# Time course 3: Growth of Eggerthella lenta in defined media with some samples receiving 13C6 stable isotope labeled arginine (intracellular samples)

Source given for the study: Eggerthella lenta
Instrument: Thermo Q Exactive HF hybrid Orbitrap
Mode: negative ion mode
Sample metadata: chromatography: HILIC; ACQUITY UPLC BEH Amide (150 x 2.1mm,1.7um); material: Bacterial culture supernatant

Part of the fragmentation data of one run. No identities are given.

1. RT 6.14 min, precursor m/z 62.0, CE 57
strong (>30%): 62.0

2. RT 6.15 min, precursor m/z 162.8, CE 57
strong (>30%): 162.8
weak (<5%): 62.0 162.8 162.9

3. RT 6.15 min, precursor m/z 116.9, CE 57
strong (>30%): 73.0 99.9 116.9
medium (5-30%): 99.0 117.0
weak (<5%): 64.4 91.0 93.6 104.1

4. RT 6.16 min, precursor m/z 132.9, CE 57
strong (>30%): 132.9
weak (<5%): 132.8 132.9 132.9

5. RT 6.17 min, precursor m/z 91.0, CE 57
strong (>30%): 68.6 71.9 76.6

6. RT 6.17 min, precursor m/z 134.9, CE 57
strong (>30%): 134.9
weak (<5%): 75.0 79.1 92.0 134.8 134.9

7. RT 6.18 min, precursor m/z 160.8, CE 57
strong (>30%): 160.8
weak (<5%): 62.0 115.0 115.9 160.8 160.9

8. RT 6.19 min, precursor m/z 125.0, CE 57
strong (>30%): 62.0
weak (<5%): 50.9 54.3 69.5 73.5 94.9 106.3 109.6

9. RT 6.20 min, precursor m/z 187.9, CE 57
strong (>30%): 62.0 141.9 159.9
medium (5-30%): 99.9 101.0 115.9 187.9
weak (<5%): 52.9 53.0 56.5 59.5 116.9 131.1 138.2 165.0 179.4

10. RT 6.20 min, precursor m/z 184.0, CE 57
strong (>30%): 62.0

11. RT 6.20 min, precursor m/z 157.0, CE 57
strong (>30%): 62.0

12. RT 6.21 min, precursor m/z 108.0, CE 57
strong (>30%): 62.0
